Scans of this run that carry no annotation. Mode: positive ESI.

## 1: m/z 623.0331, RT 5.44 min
        Mass    INTENSITY
-------------------------
     125.992            4
     287.947            4
     289.944            6
     291.936            5
     329.961            3
     331.952           16
     351.961            7
     353.956            4
     373.962            4
     393.970           19
     395.967            4
     411.979            3
     413.975           12
     415.972           13
     455.987           20
     457.983            6
     475.992           21
     477.988           41
     478.986            4
     540.004           93
     541.011           11
     558.016           31
     559.017            4
     623.031          100

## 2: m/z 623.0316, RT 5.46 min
        Mass    INTENSITY
-------------------------
     125.991            3
     245.937            4
     269.937            4
     287.947            5
     289.942            7
     290.925            5
     291.939            4
     329.957            4
     331.952           13
     333.951            4
     351.960            8
     353.955            5
     373.963            4
     393.969           24
     395.965            5
     413.975           13
     415.972           17
     455.985           19
     457.981            8
     475.992           22
     477.989           37
     478.986            5
     540.005          100
     541.008           10
     558.014           35
     559.020            4
     623.031           96

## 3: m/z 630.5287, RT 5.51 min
        Mass    INTENSITY
-------------------------
      95.087            1
     109.105            1
     135.117            1
     221.151            1
     252.270            3
     265.258            1
     270.278            2
     282.276           27
     283.284            5
     300.288           36
     301.290            7
     318.299          100
     319.303           19
     320.308            2
     335.220            2

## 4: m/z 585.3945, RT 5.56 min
        Mass    INTENSITY
-------------------------
     102.093            2
     135.080            2
     144.100            3
     147.096            2
     151.077            2
     179.037            2
     184.068            2
     211.974            2
     219.088            2
     224.989            2
     233.052            2
     239.164            2
     254.055            2
     287.964            2
     317.165            2
     322.073            2
     323.180            2
     348.259            2
     369.163            2
     369.222           27
     370.224            3
     371.232            2
     389.107            2
     429.211            2
     473.253            2
     481.343            3
     525.306            2
     555.352            2
     558.023            6
     567.383            2
     585.396          100

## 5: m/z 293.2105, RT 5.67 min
        Mass    INTENSITY
-------------------------
      95.051            8
     107.048            9
     107.086            9
     111.113            6
     114.127            7
     121.062            6
     123.079            6
     131.085           10
     135.079            6
     135.111            7
     137.052            6
     145.100            6
     147.117           10
     149.094            6
     151.110           12
     163.104            6
     165.126           10
     169.103            7
     171.119            6
     172.092            7
     187.148            6
     189.090            5
     189.127           13
     201.116            6
     202.112           12
     203.137            9
     206.104            6
     211.159            7
     244.026            7
     293.208          100

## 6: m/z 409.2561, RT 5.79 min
        Mass    INTENSITY
-------------------------
     113.020            4
     124.119            5
     135.081            6
     146.074            4
     155.002            4
     156.041            7
     167.070            4
     169.046           43
     170.050            7
     183.061           15
     184.073            5
     189.127            4
     195.058            4
     198.101            4
     211.098            9
     220.127            4
     222.148            5
     223.135            4
     225.110           15
     226.132            6
     239.178            4
     244.141            4
     255.127            5
     257.112            4
     263.157            5
     268.192            4
     276.228            4
     280.166           18
     281.136          100
     282.139           17
     283.127            5
     318.267            4
     321.164           26
     322.174            5
     346.218            4
     368.265            4

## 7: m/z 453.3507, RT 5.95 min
        Mass    INTENSITY
-------------------------
      97.066            1
      98.987            4
     102.056            1
     107.085            1
     109.103            1
     123.121            1
     133.101            2
     137.133            2
     140.071            1
     147.118            1
     155.012            5
     159.115            2
     163.126            1
     173.022            3
     173.130            1
     187.150            1
     189.161            2
     201.167            3
     203.186            2
     216.061            2
     220.057            2
     221.227            1
     239.235            5
     257.247            1
     265.163            1
     282.279           16
     283.282            2
     313.193            1
     313.272          100
     314.276           16
     315.281            3
     321.253            1
     382.223            2
     400.240            3
     435.325            1
     453.353           34

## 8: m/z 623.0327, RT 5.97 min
        Mass    INTENSITY
-------------------------
     269.936            4
     287.945            5
     289.941            6
     291.939            4
     311.946            4
     329.956            4
     331.954           12
     333.949            5
     349.963            4
     351.959            9
     353.953            4
     373.961            4
     393.969           25
     395.965            6
     413.976           14
     415.973           15
     455.987           22
     457.983            7
     475.993           23
     477.989           38
     478.985            5
     540.006          100
     541.008           12
     558.014           35
     559.020            5
     623.031           96

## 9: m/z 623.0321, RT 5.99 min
        Mass    INTENSITY
-------------------------
     125.993            3
     269.937            4
     287.947            4
     289.943            6
     291.939            4
     292.924            3
     311.945            4
     329.958            4
     331.955           14
     349.961            4
     351.957            7
     353.958            7
     373.963            6
     391.974            4
     393.970           20
     395.962            3
     413.976           15
     415.972           11
     455.987           20
     457.982            7
     475.993           19
     477.988           38
     478.979            4
     540.005          100
     541.008           10
     558.016           33
     559.018            4
     623.033           85

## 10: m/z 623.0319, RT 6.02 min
        Mass    INTENSITY
-------------------------
     125.994            3
     211.144            5
     287.945            4
     289.941            5
     290.926            3
     291.939            4
     324.225            7
     329.958            4
     331.953           13
     351.958            8
     352.944            4
     353.954            5
     373.961            5
     391.977            4
     393.970           23
     413.975           15
     415.972           13
     455.986           19
     457.983            6
     475.994           21
     477.988           40
     478.985            4
     494.004            3
     540.005           98
     541.007           11
     558.015           33
     559.021            6
     623.031          100

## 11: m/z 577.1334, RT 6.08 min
        Mass    INTENSITY
-------------------------
     290.054            5
     411.085           24
     412.092           38
     413.100           24
     414.106            9
     415.115            3
     427.114            4
     439.080           56
     440.085           28
     441.093           15
     442.098            3
     443.070            3
     444.083            2
     451.083            5
     458.096            4
     459.103            3
     467.074           28
     468.081           12
     469.085            6
     471.105           14
     472.113           17
     473.122            3
     481.093            5
     483.103            4
     485.083            4
     486.087            3
     495.067            6
     496.076            3
     499.101           19
     500.099            5
     527.098          100
     528.100           33
     529.099            7
     545.108            7
     559.120            6
     560.127            3

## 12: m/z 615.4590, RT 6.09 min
        Mass    INTENSITY
-------------------------
     119.084            2
     125.036            2
     143.033            2
     144.141            3
     147.118            2
     163.158            2
     193.060            2
     194.979            2
     195.139            2
     199.111            3
     219.009            2
     224.110            2
     239.140            2
     258.189            2
     285.102            2
     288.216            2
     297.187            3
     301.210           23
     302.219            5
     303.152            2
     303.212            3
     315.161            3
     315.191            3
     316.196            2
     317.212            5
     319.222          100
     320.226           27
     321.243            5
     323.118            2
     330.113            2
     353.202            6
     362.229            2
     455.228            2
     538.350            2
     613.376            2
     613.479            2

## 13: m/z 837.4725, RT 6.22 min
        Mass    INTENSITY
-------------------------
     142.085           10
     159.119            4
     175.039            4
     185.098            5
     195.103            4
     199.145            4
     215.137            4
     223.152            4
     235.103            3
     243.139            4
     258.121            4
     266.147            4
     270.139            6
     271.129          100
     272.133           17
     284.163           14
     285.159            5
     317.208            5
     328.186           10
     339.185            6
     342.201            6
     356.216           16
     369.212           13
     370.201           12
     377.320           30
     378.323            4
     383.241            4
     384.212           76
     385.222           15
     395.326            4
     455.254            7
     469.261           58
     470.266           10
     471.271            4
     541.329            7
     607.367            4

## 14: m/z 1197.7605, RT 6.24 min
        Mass    INTENSITY
-------------------------
     120.081            4
     136.076            2
     166.084            1
     183.150            2
     214.150            2
     216.096            2
     217.132            1
     226.083            2
     226.117            2
     238.118            1
     242.150            3
     245.138            1
     257.124            4
     279.167            4
     353.184            2
     368.150            2
     370.216            2
     385.188            1
     396.220            2
     438.266            1
     465.272            1
     473.253            1
     483.294            2
     487.234            2
     490.263            1
     498.269            2
     517.274            1
     555.296            2
     573.299            2
     588.326            1
     600.326            1
     610.349            1
     774.406            1
    1029.559            2
    1045.528            1
    1197.763          100

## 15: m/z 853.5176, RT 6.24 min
        Mass    INTENSITY
-------------------------
     211.147            7
     214.155            9
     215.140            7
     232.165            7
     256.128           22
     296.198           20
     297.201            7
     355.195           72
     356.195            6
     357.216           11
     371.225            6
     381.248           36
     382.250           11
     440.251           85
     441.254           27
     442.266           18
     443.279            8
     509.309           31
     510.295            8
     568.305           24
     594.393            6
     595.392            6
     612.407          100
     613.416           34
     614.423            8
     653.364           45
     654.361           18
     655.362            6
     666.415           14
     667.426            9
     724.398           26
     725.398            7
     794.487            6
     809.453           36
     810.451           11
     811.461            8

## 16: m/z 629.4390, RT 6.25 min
        Mass    INTENSITY
-------------------------
     174.099            1
     184.153            1
     185.021            1
     198.018            1
     206.125            2
     207.098           12
     211.147            2
     217.092            1
     217.162            1
     219.137            1
     247.131            5
     267.184            1
     271.086            1
     296.196            1
     300.208            1
     313.173            1
     317.207          100
     318.210           18
     319.218            2
     333.169            2
     335.218           10
     336.222            2
     337.226            2
     339.193            6
     351.181            9
     352.187            6
     353.189            1
     354.207            1
     355.213            2
     369.195           26
     370.198            8
     372.675            2
     375.196            1
     529.323            1
     574.697            1
     627.396            4

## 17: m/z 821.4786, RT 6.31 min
        Mass    INTENSITY
-------------------------
     102.055            2
     141.105            2
     142.088           16
     169.097           10
     173.052            2
     199.139            2
     215.137            2
     257.112            9
     268.167           15
     269.168            3
     270.146            2
     271.128          100
     272.131           23
     282.186            2
     328.187            3
     353.221            9
     354.219            3
     355.205            2
     356.220           13
     357.227            2
     370.192            7
     384.156            3
     384.211           67
     385.215           18
     386.210            2
     386.236            2
     391.205            2
     393.308            2
     451.253            3
     455.246            4
     469.264           42
     470.269            7
     497.285            3
     526.357            2
     818.528            4
     819.533            3

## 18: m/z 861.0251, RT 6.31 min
        Mass    INTENSITY
-------------------------
     184.072           15
     185.091            5
     215.143            5
     232.170            5
     256.127           25
     296.196           30
     297.201            6
     313.186            5
     355.196           55
     356.199           11
     357.210            7
     371.234            6
     381.249           40
     382.255           10
     440.250          100
     441.253           29
     442.265           23
     443.263            8
     509.306           20
     568.305           22
     569.311            7
     581.363            8
     594.398            5
     612.407           87
     613.410           35
     614.415            5
     666.415           10
     667.378           61
     668.378           29
     669.388           10
     737.457            7
     738.416           19
     739.422            8
     822.509            7
     823.472           23
     824.476           12

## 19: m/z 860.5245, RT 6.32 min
        Mass    INTENSITY
-------------------------
     184.074           17
     211.143            5
     215.139            5
     228.137            6
     232.165            7
     256.130           22
     257.131            5
     296.198           27
     339.200            7
     355.197           64
     356.197            8
     357.214            7
     371.238            5
     381.249           31
     382.253           12
     440.249          100
     441.254           24
     442.264           23
     443.258            5
     509.304           17
     568.310           12
     569.312            6
     594.396            5
     612.406           69
     613.409           21
     614.409            5
     626.422           10
     666.421           12
     667.377           52
     668.379           18
     669.391            6
     738.416           18
     739.427            6
     822.504            6
     823.478           10
     824.475           10

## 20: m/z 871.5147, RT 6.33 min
        Mass    INTENSITY
-------------------------
     185.099           10
     211.147           10
     215.143           30
     229.154           14
     232.166           12
     249.162           12
     256.129           36
     296.195           53
     317.207           30
     355.196           80
     356.198           17
     375.305           32
     376.305           10
     393.315           21
     440.250           94
     441.255           17
     454.260           12
     497.281           13
     531.285           12
     568.305           27
     626.434           13
     634.386          100
     635.393           56
     636.395           29
     648.401           33
     649.415           10
     653.350           19
     667.376           62
     668.384           19
     738.422           15
     739.430           11
     809.445           11
     810.454           13
     823.473           20
     824.462           19
     869.587           18

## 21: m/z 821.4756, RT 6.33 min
        Mass    INTENSITY
-------------------------
      95.051            8
     169.095           12
     170.110            8
     173.096           19
     184.076           13
     240.096            7
     242.153            8
     257.118           27
     267.173            8
     268.169           24
     270.144           28
     271.127          100
     272.138           24
     295.161            8
     317.210           48
     327.199            8
     339.181            9
     347.140            7
     353.218           15
     356.217           15
     365.316            8
     370.191            9
     383.226           17
     384.211           41
     385.205           10
     393.313           21
     394.329           16
     455.247            9
     468.283           10
     469.261           25
     471.269            8
     486.336            9
     497.271            7
     523.315            8
     525.306           11
     527.305            7

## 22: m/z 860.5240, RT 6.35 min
        Mass    INTENSITY
-------------------------
     184.074            9
     228.170            4
     246.183            5
     256.129           25
     257.131            5
     296.195           28
     355.198           47
     356.201           12
     357.207            4
     381.249           42
     382.257            5
     440.250           83
     441.252           15
     442.266           15
     509.307           21
     510.310            7
     527.323            4
     568.307           18
     569.317            5
     581.368            7
     608.409            5
     612.407            9
     626.424          100
     627.427           40
     628.428            7
     653.362           57
     654.366           16
     655.377           10
     666.416           11
     667.419            8
     724.401           28
     725.398            8
     737.450            5
     809.452           29
     810.458           11
     811.455            5

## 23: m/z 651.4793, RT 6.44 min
        Mass    INTENSITY
-------------------------
     165.090            1
     166.096            9
     167.105            1
     176.117            3
     177.125           60
     178.129            6
     183.098            1
     184.105            1
     195.099            7
     195.136           12
     196.138            1
     207.100            5
     208.104            1
     218.149            1
     221.115            4
     235.129            2
     247.084            1
     319.223           11
     320.228            3
     337.234          100
     338.237           19
     339.191            2
     339.238            2
     353.199            2
     371.207            1

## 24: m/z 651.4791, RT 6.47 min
        Mass    INTENSITY
-------------------------
     166.097            2
     177.124            5
     195.140            2
     207.099          100
     208.104            9
     319.225            4
     320.227            1
     337.234           42
     338.236           10
     339.189            5
     339.237            1
     341.206            4
     353.198            5
     354.206            2
     371.209            1
     649.453            1

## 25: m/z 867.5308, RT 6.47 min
        Mass    INTENSITY
-------------------------
     184.074           18
     185.089            8
     256.131           28
     296.201           28
     327.198           11
     355.198          100
     356.201           29
     381.248           52
     440.248           88
     441.256           18
     442.262           26
     454.265           43
     455.270           15
     509.304           35
     510.309            9
     568.317           15
     581.363           17
     582.322           10
     582.364           13
     612.408           29
     613.415           14
     626.420           77
     627.416           33
     634.392           12
     648.406           20
     653.353           11
     654.375            8
     660.397            8
     667.370           52
     668.373           18
     669.384            9
     681.385            9
     737.456           14
     738.422           14
     823.458           17
     824.485           13

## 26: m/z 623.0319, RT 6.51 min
        Mass    INTENSITY
-------------------------
     211.144            6
     287.946            5
     289.945            7
     290.926            4
     324.228            4
     331.954           11
     333.951            4
     351.961            9
     353.956            4
     393.969           20
     395.964            4
     411.981            4
     413.976           12
     415.973           14
     455.986           21
     457.984            5
     475.993           22
     477.988           40
     478.992            5
     540.006           94
     541.011            9
     558.016           31
     559.021            5
     623.032          100

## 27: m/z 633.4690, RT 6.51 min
        Mass    INTENSITY
-------------------------
     207.099           17
     208.102            3
     317.204            1
     319.223          100
     320.225           19
     321.235            2
     335.188            2
     335.208            2
     337.236            4
     338.232            1
     339.190            1
     341.204            7
     353.199            5
     354.197            2
     371.206            2
     631.428            1

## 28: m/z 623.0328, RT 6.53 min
        Mass    INTENSITY
-------------------------
     269.937            3
     287.946            4
     289.941            8
     291.937            4
     309.951            3
     329.957            4
     331.954           12
     351.959            8
     352.940            4
     353.953            6
     373.963            4
     393.969           19
     413.977           12
     415.970           14
     455.988           18
     457.983            6
     475.994           22
     477.990           37
     478.985            3
     540.006          100
     541.010           10
     558.017           30
     559.022            4
     623.033           83

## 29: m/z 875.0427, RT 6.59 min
        Mass    INTENSITY
-------------------------
     184.073           10
     211.142            7
     246.182           11
     256.128           29
     257.126           10
     296.198           16
     327.205           10
     355.198           60
     356.204           10
     357.211            8
     381.245           27
     382.248            6
     431.272            6
     442.264           21
     443.267            8
     454.263          100
     455.273           29
     456.265            8
     483.299           10
     509.301           13
     510.310            7
     541.343            8
     581.368            7
     582.331           12
     583.326            7
     626.421           53
     627.431           20
     666.420            8
     667.376            9
     681.390           45
     682.399           15
     752.433            8
     822.500            7
     824.467            7
     837.491           16
     838.469            6

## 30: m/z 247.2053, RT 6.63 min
        Mass    INTENSITY
-------------------------
     107.051          100
     108.050            6
     121.028            4
     121.067            8
     124.088           20
     125.091            5
     133.073            3
     134.886            3
     135.082           45
     136.085            6
     148.088            5
     162.153            4
     163.020            4
     163.111           35
     164.118            6
     173.167            3
     179.108            4
     215.046            3
     233.137            3

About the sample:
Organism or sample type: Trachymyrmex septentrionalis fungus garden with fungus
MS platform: maXis
Study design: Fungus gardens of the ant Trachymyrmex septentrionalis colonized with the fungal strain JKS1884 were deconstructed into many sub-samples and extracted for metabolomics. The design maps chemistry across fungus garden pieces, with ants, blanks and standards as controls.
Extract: dichloromethane-methanol 2:1
Method: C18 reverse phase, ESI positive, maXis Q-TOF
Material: fungus garden
Strain: JKS1884
Project: 3D Trachymyrmex septentrionalis fungus garden colonized with JKS1884 - deconstruction
MassIVE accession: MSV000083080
